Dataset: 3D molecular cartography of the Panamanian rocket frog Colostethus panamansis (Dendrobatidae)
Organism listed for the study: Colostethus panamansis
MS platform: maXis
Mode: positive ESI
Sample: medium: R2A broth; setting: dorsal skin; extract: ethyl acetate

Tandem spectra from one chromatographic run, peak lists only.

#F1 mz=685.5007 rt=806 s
Peak m/z;rel. int.
440.2729;100
441.3766;58
467.2204;68
496.3420;93
552.4130;87
553.4014;79
553.4412;98
608.4969;54
609.5042;93
665.5718;56

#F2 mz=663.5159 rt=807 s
Peak m/z;rel. int.
383.1997;12
439.2734;57
440.2837;18
495.3466;100
496.3517;38
551.4203;52
552.4199;36
607.4875;36
608.4958;16
661.5728;12

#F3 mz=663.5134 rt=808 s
Peak m/z;rel. int.
383.2089;16
439.2699;23
495.3457;100
496.3478;26
497.3521;9
551.4119;70
552.4298;26
607.4864;40
608.4979;19
661.5587;19

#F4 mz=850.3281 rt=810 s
Peak m/z;rel. int.
223.0979;34
299.1141;40
300.1148;21
355.1275;100
356.1300;28
357.1213;20
359.0861;46
371.1629;44
373.1365;15
429.1595;24

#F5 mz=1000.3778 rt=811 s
Peak m/z;rel. int.
299.1123;46
341.0728;27
355.1289;100
356.1283;54
359.0864;48
360.0866;29
371.1609;73
372.1622;33
429.1593;59
431.1608;26

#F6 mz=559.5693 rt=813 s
Peak m/z;rel. int.
114.0705;37
132.0874;36
197.1893;27
209.2248;47
253.0953;35
322.2900;100
334.2986;29
340.3098;94
430.2285;32
499.3257;30

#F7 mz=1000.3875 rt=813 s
Peak m/z;rel. int.
223.1012;17
299.1122;35
300.1122;18
355.1281;100
356.1327;23
357.1245;23
359.0912;29
371.1657;42
372.1629;18
445.1875;17

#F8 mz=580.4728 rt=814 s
Peak m/z;rel. int.
162.0441;43
206.1371;52
282.3245;62
287.2153;58
299.3542;50
325.1230;43
380.3036;100
396.1746;48
410.4065;46
578.7336;48

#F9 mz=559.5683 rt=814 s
Peak m/z;rel. int.
121.1201;40
132.0859;36
154.0678;26
209.2249;30
273.1665;26
322.2974;100
340.3012;59
341.3079;41
358.3204;32
557.5380;33

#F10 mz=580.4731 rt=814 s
Peak m/z;rel. int.
112.0939;31
191.1029;25
247.0642;32
277.2324;25
310.3653;45
377.1660;24
380.3082;100
511.2463;38
523.2519;34
578.7535;52

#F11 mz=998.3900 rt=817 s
Peak m/z;rel. int.
223.0985;24
299.1133;25
355.1277;100
356.1275;17
357.1291;14
359.0869;39
360.0874;18
371.1577;39
372.1665;17
429.1618;31

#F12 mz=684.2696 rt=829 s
Peak m/z;rel. int.
221.1222;25
225.0778;46
239.1348;55
341.0741;36
355.1288;24
357.1267;20
359.0874;100
361.0830;32
429.1507;38
681.3669;24

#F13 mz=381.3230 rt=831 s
Peak m/z;rel. int.
97.1198;16
205.0793;20
206.1564;14
234.1580;30
279.2118;21
291.2213;56
292.2184;19
322.2645;15
336.2836;100
337.2859;26

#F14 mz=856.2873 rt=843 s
Peak m/z;rel. int.
158.9899;69
216.9610;70
226.9855;59
248.0309;74
251.0703;71
269.0030;62
299.1069;63
357.1237;100
359.0830;64
361.0904;65

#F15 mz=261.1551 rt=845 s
Peak m/z;rel. int.
133.0991;47
152.1433;45
159.1093;55
161.0437;43
161.1186;100
186.0902;52
189.1294;49
189.1524;45
190.1238;44
193.1154;57

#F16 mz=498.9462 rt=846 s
Peak m/z;rel. int.
158.9898;100
226.9892;55
227.9941;8
240.0586;7
248.0283;33
249.0326;7
362.1418;6
363.0021;7
383.1697;6
384.0200;6

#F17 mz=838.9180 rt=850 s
Peak m/z;rel. int.
158.9879;6
226.9881;100
227.9919;3
294.9901;7
362.9869;35
384.0468;2
430.9851;36
498.9791;8
566.9821;6
634.9731;2

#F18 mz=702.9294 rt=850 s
Peak m/z;rel. int.
158.9889;18
226.9878;100
227.9917;3
228.9921;1
294.9820;5
362.9845;16
430.9806;6
498.9812;1
567.0078;1

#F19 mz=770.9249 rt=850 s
Peak m/z;rel. int.
158.9885;13
226.9883;100
227.9920;3
294.9848;5
362.9840;22
363.9855;1
430.9873;15
431.9947;2
432.9817;1
498.9844;3

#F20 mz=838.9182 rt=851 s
Peak m/z;rel. int.
158.9900;9
226.9883;100
227.9894;4
294.9869;8
362.9852;39
363.9920;3
430.9850;40
431.9861;3
498.9820;9
566.9799;5

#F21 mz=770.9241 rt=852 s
Peak m/z;rel. int.
158.9897;16
226.9881;100
227.9942;3
228.9920;2
294.9850;5
362.9841;22
430.9854;16
431.9892;1
498.9834;3

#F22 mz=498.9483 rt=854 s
Peak m/z;rel. int.
122.0780;5
146.1096;6
149.0479;7
158.9630;5
158.9893;100
226.9884;74
248.0298;23
371.2066;5
381.3513;6
496.5753;7

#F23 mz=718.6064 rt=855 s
Peak m/z;rel. int.
95.0975;4
109.1199;4
239.2753;10
265.2953;10
308.3452;5
575.5946;12
576.6031;6
577.6121;100
578.6121;42
579.6209;9

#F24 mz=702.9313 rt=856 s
Peak m/z;rel. int.
123.1374;7
226.9897;35
239.2732;10
251.2741;5
313.3241;9
325.3267;5
362.9840;5
563.5913;100
564.5992;36
565.5789;5

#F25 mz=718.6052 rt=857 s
Peak m/z;rel. int.
109.1172;5
239.2754;6
265.2964;6
308.3447;4
339.3458;5
575.5927;14
576.5969;9
577.6110;100
578.6121;44
579.6153;7

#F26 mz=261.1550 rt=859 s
Peak m/z;rel. int.
110.1162;59
112.0882;54
139.0716;39
146.0496;100
178.1167;34
191.1459;39
196.9466;47
215.1385;36
225.0754;47
234.1507;45

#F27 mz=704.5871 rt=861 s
Peak m/z;rel. int.
135.1461;6
139.1310;4
239.2728;7
251.2775;3
294.3290;14
313.3177;7
563.5911;100
564.5948;28
565.5827;13
566.5685;4

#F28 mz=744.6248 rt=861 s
Peak m/z;rel. int.
103.1422;7
151.1717;5
164.0341;9
265.2971;19
339.3345;7
602.5671;6
603.6313;100
604.6344;51
605.6387;13
741.6417;4

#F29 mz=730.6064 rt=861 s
Peak m/z;rel. int.
135.1359;8
149.1551;7
165.1919;6
265.2979;12
294.3240;9
564.5967;6
589.6115;100
590.6156;41
591.6203;18
592.5901;8

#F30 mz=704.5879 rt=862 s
Peak m/z;rel. int.
109.1210;10
121.1226;5
123.1354;3
239.2737;11
294.3274;8
313.3243;11
563.5926;100
564.5992;38
565.5837;14
609.4462;3

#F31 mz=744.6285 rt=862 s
Peak m/z;rel. int.
109.1195;8
184.1053;7
247.2866;6
308.3450;9
322.3371;5
339.3558;6
577.5994;6
603.6268;100
604.6325;42
605.6395;20

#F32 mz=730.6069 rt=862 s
Peak m/z;rel. int.
135.1372;5
265.2974;12
266.2972;5
294.3256;9
325.3283;7
339.3470;7
589.6149;100
590.6200;36
591.6129;21
592.6039;6

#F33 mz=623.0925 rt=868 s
Peak m/z;rel. int.
332.0083;14
394.0345;26
414.0415;21
416.0403;13
456.0597;20
476.0679;23
478.0643;43
540.0919;100
541.0953;13
558.1074;31

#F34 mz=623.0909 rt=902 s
Peak m/z;rel. int.
332.0057;10
394.0336;23
414.0428;16
416.0395;13
456.0613;16
476.0677;20
478.0661;35
540.0924;100
541.0955;13
558.1078;34

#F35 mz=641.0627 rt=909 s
Peak m/z;rel. int.
209.1297;59
244.1675;63
475.5812;49
486.2754;50
536.2359;54
590.8781;69
595.4043;59
602.1176;100
603.1217;59
622.1301;56

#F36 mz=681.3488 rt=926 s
Peak m/z;rel. int.
136.0825;9
170.1612;7
224.0243;7
306.7317;7
372.0874;7
409.1854;10
540.0975;11
622.1292;100
623.1342;8
651.6685;12

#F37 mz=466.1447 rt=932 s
Peak m/z;rel. int.
120.0987;11
152.0788;9
178.1018;40
190.1059;35
208.1162;44
209.1244;7
236.1179;16
254.1299;100
255.1354;15
331.2515;8

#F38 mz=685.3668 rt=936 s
Peak m/z;rel. int.
110.0853;9
136.0923;9
192.1286;9
207.1120;8
391.1075;8
422.6906;8
459.7799;9
607.8881;9
622.1287;100
623.1257;21

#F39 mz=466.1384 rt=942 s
Peak m/z;rel. int.
102.0713;10
112.0695;11
152.0819;8
178.1022;38
190.1046;30
208.1179;50
236.1177;14
254.1291;100
255.1357;17
256.1309;11

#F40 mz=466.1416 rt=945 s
Peak m/z;rel. int.
152.0778;11
178.0993;71
190.1056;27
193.0822;7
208.1149;22
236.1127;29
237.1198;7
254.1283;100
255.1295;18
359.2664;8

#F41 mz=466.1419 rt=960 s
Peak m/z;rel. int.
112.0646;10
152.0832;12
178.0983;50
179.0998;9
190.1023;47
208.1146;32
236.1156;34
254.1291;100
255.1254;13
341.6516;8

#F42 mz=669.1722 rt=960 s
Peak m/z;rel. int.
112.0701;27
152.0789;33
324.1229;10
349.2082;12
375.2278;11
453.5417;10
492.3308;10
558.1537;10
622.1315;100
623.1279;10

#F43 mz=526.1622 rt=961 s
Peak m/z;rel. int.
112.0666;11
135.0517;12
152.0809;100
153.0792;11
164.0790;11
176.0860;31
194.0952;44
278.1277;16
296.1420;22
314.1594;53

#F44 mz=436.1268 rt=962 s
Peak m/z;rel. int.
178.0993;79
179.1021;9
189.1539;10
194.0927;10
209.1644;11
224.1142;100
225.1140;15
226.1535;10
258.1411;9
362.2683;10

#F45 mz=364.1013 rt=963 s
Peak m/z;rel. int.
135.0137;10
136.0860;9
152.0814;100
153.0823;26
207.1072;7
210.1529;7
234.9840;7
288.8702;7
295.9258;7
320.0549;7

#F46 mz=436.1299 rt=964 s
Peak m/z;rel. int.
126.1143;8
152.0867;9
178.0992;100
179.1000;18
179.9767;8
181.1404;9
208.1162;10
224.1107;51
258.0806;9
282.9685;8

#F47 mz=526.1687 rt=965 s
Peak m/z;rel. int.
152.0817;100
153.0850;9
164.0836;19
176.0836;26
194.0983;42
218.0987;13
278.1323;39
296.1434;10
314.1592;84
315.1575;13

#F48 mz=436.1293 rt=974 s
Peak m/z;rel. int.
99.0768;8
120.1005;7
178.1009;100
179.1036;17
224.1131;71
225.1165;13
228.1653;7
288.0260;7
306.0398;23
402.0780;8

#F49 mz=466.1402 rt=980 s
Peak m/z;rel. int.
152.0856;17
178.0990;27
179.0985;8
190.1031;25
208.1158;61
210.1241;7
236.1152;29
254.1301;100
255.1285;13
283.1505;6

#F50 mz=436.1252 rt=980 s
Peak m/z;rel. int.
137.0880;8
178.1014;100
179.0985;18
224.1164;56
281.2847;8
288.0206;15
303.9999;13
306.0374;26
322.0134;14
353.1295;11

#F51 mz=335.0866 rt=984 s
Peak m/z;rel. int.
112.0695;75
134.1133;9
136.0824;12
152.0045;10
152.0807;100
153.0556;9
153.0885;15
154.0828;11
174.0847;19
271.1519;10

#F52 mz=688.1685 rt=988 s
Peak m/z;rel. int.
152.0800;100
153.0856;13
183.1452;5
304.9835;5
314.1570;11
325.0983;5
364.1230;19
383.2518;5
624.1398;5
641.8334;5

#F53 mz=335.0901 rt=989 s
Peak m/z;rel. int.
110.0518;5
112.0667;40
135.0460;8
149.0863;7
152.0812;100
153.0825;13
168.0594;6
177.0189;9
204.0526;7
312.1373;7

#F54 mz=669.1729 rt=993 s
Peak m/z;rel. int.
97.0414;11
112.0681;38
136.0856;10
152.0786;31
177.0242;16
347.0806;30
348.0890;10
420.1484;14
622.1267;100
623.1241;12

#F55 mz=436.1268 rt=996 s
Peak m/z;rel. int.
112.0752;9
168.1051;12
178.0990;85
218.0796;8
224.1157;100
237.0965;7
271.1159;7
306.1414;8
335.6673;8
351.1486;8

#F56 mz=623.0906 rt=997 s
Peak m/z;rel. int.
332.0063;12
394.0338;23
414.0419;17
416.0371;14
456.0587;20
476.0689;26
478.0649;40
540.0921;100
541.0959;13
558.1049;34

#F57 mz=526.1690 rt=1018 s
Peak m/z;rel. int.
112.0725;8
133.0979;9
152.0796;100
176.0845;15
188.0863;12
194.0951;27
226.1590;9
260.1186;10
314.1588;21
468.1922;8

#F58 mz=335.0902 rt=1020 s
Peak m/z;rel. int.
109.0622;5
112.0691;37
113.0705;5
135.0483;13
147.1382;5
149.0830;7
152.0807;100
153.0648;5
153.0811;7
203.0237;5

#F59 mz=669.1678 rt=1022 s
Peak m/z;rel. int.
97.0436;5
98.9886;4
112.0674;28
152.0815;42
420.1468;9
450.9678;6
496.0259;5
622.0340;5
622.1252;100
623.1229;15

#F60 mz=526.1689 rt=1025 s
Peak m/z;rel. int.
128.0662;6
135.0516;14
152.0795;100
176.0877;7
194.1026;6
195.0977;9
213.0524;9
278.1310;7
314.1607;14
329.8882;6

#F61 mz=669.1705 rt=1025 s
Peak m/z;rel. int.
112.0687;46
113.0741;7
152.0806;22
168.0266;7
420.1530;17
518.1326;8
540.0863;10
622.1258;100
623.1489;6
624.1390;8

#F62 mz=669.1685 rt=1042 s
Peak m/z;rel. int.
112.0693;7
152.0858;14
328.1636;6
412.9024;7
420.1520;7
476.0651;6
540.1061;6
558.1518;6
576.9930;6
622.1209;100

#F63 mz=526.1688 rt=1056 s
Peak m/z;rel. int.
135.0500;8
152.0804;100
164.0808;9
194.0908;15
213.0517;12
230.1110;9
231.0701;8
260.1246;10
278.1288;19
314.1584;35

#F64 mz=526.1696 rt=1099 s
Peak m/z;rel. int.
109.0474;5
110.0858;5
152.0804;100
164.0788;4
176.0879;6
194.0990;12
213.0507;20
278.1248;4
314.1553;15
315.1576;5

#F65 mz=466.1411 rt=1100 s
Peak m/z;rel. int.
136.0842;10
152.0826;7
178.0999;51
190.1032;34
203.1044;5
208.1153;47
236.1139;21
237.1150;5
254.1292;100
255.1333;12

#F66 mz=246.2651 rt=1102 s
Peak m/z;rel. int.
102.1062;100
103.0682;33
125.1168;38
137.1343;52
142.1135;39
153.0874;48
154.0828;37
173.1012;42
184.0631;35
228.2666;96

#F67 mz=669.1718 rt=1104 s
Peak m/z;rel. int.
112.0687;33
152.0783;11
245.1216;10
265.1947;9
294.2029;9
420.1504;24
478.0584;12
570.3464;8
622.1245;100
623.1326;24

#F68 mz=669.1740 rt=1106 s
Peak m/z;rel. int.
112.0690;26
137.0860;8
152.0782;15
201.1662;10
223.1431;8
334.1295;8
420.1508;11
478.0738;10
540.0883;23
622.1326;100

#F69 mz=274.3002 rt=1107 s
Peak m/z;rel. int.
102.1061;32
106.1019;40
174.1079;13
212.2722;29
230.1792;13
230.2862;72
231.2797;13
256.3087;100
257.3026;45
258.3182;19

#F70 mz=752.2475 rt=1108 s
Peak m/z;rel. int.
152.0797;68
173.0688;9
174.0668;8
278.1298;11
296.1448;11
314.1574;100
315.1593;10
357.1425;9
500.1629;13
534.2712;8

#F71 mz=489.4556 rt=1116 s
Peak m/z;rel. int.
99.0023;14
141.1217;9
142.9612;9
276.3012;9
426.4123;15
444.4184;100
445.4217;23
446.4209;44
446.4913;17
447.4317;10

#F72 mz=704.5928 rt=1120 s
Peak m/z;rel. int.
97.1171;10
137.0699;11
168.0989;9
216.1560;11
374.1836;9
561.5639;9
563.5915;100
564.6005;34
565.5732;17
622.1069;11

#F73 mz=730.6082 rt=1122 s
Peak m/z;rel. int.
130.0677;10
135.1366;11
155.0302;11
228.1465;10
233.2633;11
317.2157;10
381.2103;11
589.6130;100
590.6093;41
591.6034;18

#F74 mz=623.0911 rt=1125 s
Peak m/z;rel. int.
332.0064;12
394.0326;25
414.0423;15
416.0405;13
456.0601;19
476.0694;24
478.0647;43
540.0908;100
541.0936;14
558.1076;35

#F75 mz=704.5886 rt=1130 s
Peak m/z;rel. int.
95.0971;7
107.1030;5
121.1180;9
151.1737;5
239.2782;6
294.3247;6
325.3215;6
563.5915;100
564.5976;36
565.5769;16

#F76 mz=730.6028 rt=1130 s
Peak m/z;rel. int.
113.1188;4
265.2953;16
325.3169;4
339.3503;4
350.2611;5
564.6122;4
575.5975;5
589.6093;100
590.6107;38
591.6201;16

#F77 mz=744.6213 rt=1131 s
Peak m/z;rel. int.
109.1163;14
120.0957;10
165.0762;10
265.3029;25
302.1610;11
339.3436;14
536.3032;10
603.6340;100
604.6308;45
605.6360;26

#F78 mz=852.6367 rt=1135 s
Peak m/z;rel. int.
188.1118;6
209.1538;6
239.2733;19
244.1638;6
250.0866;6
304.1211;8
383.2977;7
549.5750;100
550.5760;42
551.5723;12

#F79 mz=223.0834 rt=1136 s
Peak m/z;rel. int.
122.0343;24
132.1033;39
137.0957;30
166.0076;25
177.0024;25
191.0357;45
192.0279;29
200.9938;28
207.0636;44
209.0427;100

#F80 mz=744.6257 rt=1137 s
Peak m/z;rel. int.
111.1373;6
235.1492;7
265.2969;10
266.2976;6
308.3412;12
339.3409;6
603.6276;100
604.6311;51
605.6451;15
606.6426;6

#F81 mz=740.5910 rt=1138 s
Peak m/z;rel. int.
164.0353;23
271.1557;13
308.3398;17
577.6108;16
578.6284;15
599.5902;23
603.6274;100
604.6279;12
697.5911;20
698.5921;11

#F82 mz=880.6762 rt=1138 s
Peak m/z;rel. int.
188.1231;8
220.0683;12
268.0995;9
304.1222;10
304.1411;13
575.5939;92
576.6027;36
577.6080;100
578.6104;36
579.6125;10

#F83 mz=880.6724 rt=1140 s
Peak m/z;rel. int.
206.1343;5
220.0705;18
237.2576;6
304.1266;5
575.5966;53
576.5981;33
577.6064;100
578.6131;23
579.6215;10
796.6744;8

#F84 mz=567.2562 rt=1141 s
Peak m/z;rel. int.
269.1665;38
285.3489;27
297.9804;51
299.9904;26
310.3453;39
343.9910;30
405.1704;28
475.2882;34
477.2793;100
564.4630;35

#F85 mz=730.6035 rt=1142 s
Peak m/z;rel. int.
95.0989;7
149.1553;5
265.2937;5
308.3504;6
587.6047;4
589.6156;100
590.6171;50
591.6302;19
592.6217;7
592.6550;5

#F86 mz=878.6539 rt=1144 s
Peak m/z;rel. int.
188.1172;13
220.0723;16
268.1005;7
286.1127;7
304.1286;8
575.5926;77
576.5996;27
577.6097;100
578.6188;37
796.6823;9

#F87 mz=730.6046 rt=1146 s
Peak m/z;rel. int.
109.1214;5
149.1555;3
164.0350;4
265.2960;6
319.2751;3
339.3377;3
357.1988;4
589.6140;100
590.6126;29
591.6220;23

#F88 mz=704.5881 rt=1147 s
Peak m/z;rel. int.
95.0979;4
233.2611;4
239.2733;12
282.3239;4
294.3269;5
313.3232;5
325.3220;8
563.5909;100
564.5991;47
565.5787;18

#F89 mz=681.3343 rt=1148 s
Peak m/z;rel. int.
111.0446;16
115.0927;18
157.0818;15
178.0711;16
311.2079;16
365.2423;16
546.3484;16
591.3727;100
592.3795;21
635.3757;39

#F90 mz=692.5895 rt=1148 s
Peak m/z;rel. int.
95.1042;16
111.1315;7
221.2595;6
239.2739;18
313.3248;10
549.5758;26
550.5784;26
551.5883;100
552.5918;40
553.5961;11

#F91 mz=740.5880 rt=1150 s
Peak m/z;rel. int.
120.9836;12
164.0345;49
265.2956;15
577.6091;43
578.6138;16
579.6195;10
599.5928;46
603.6312;100
604.6304;13
697.5920;12

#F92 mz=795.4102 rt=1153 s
Peak m/z;rel. int.
164.9498;23
240.9852;25
255.2120;25
287.1949;44
288.1925;41
389.2207;25
423.2055;23
705.4689;100
706.4622;36
749.4589;37

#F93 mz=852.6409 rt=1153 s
Peak m/z;rel. int.
152.0943;5
188.1199;7
206.1336;11
220.0705;11
304.1300;4
546.2849;3
549.5750;100
550.5802;28
550.6465;3
551.5873;15

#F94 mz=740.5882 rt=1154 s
Peak m/z;rel. int.
164.0336;45
265.2971;13
308.3434;12
577.6124;49
578.6128;28
599.5927;36
600.5886;12
603.6235;100
697.5709;10
698.5760;10

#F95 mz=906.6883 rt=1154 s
Peak m/z;rel. int.
137.1516;6
265.2962;6
304.1289;7
326.1122;5
603.6317;100
604.6357;37
605.6308;17
606.6010;6
822.6872;8
823.6816;6

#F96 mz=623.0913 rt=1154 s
Peak m/z;rel. int.
332.0063;16
394.0340;22
414.0412;17
416.0370;13
456.0598;26
476.0675;23
478.0650;41
540.0912;100
541.0963;12
558.1049;31

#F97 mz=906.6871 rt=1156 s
Peak m/z;rel. int.
131.0565;5
188.1179;6
220.0668;11
265.2958;7
266.2950;7
304.1218;8
326.1108;15
603.6276;100
604.6311;37
605.6349;8

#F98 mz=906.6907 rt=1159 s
Peak m/z;rel. int.
188.1235;7
220.0686;8
247.2816;7
287.1913;6
304.1194;8
601.6088;7
603.6331;100
604.6316;43
605.6169;7
902.7043;7

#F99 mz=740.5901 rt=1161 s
Peak m/z;rel. int.
95.0995;17
120.9860;45
164.0344;79
577.6099;46
579.6048;14
599.5934;32
603.6251;100
697.5822;15
737.6200;34
738.6236;23

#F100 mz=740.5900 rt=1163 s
Peak m/z;rel. int.
120.9850;29
164.0338;66
577.6088;46
578.6045;20
599.5955;38
603.6276;100
697.5817;27
698.5967;15
737.6216;20
738.6147;15
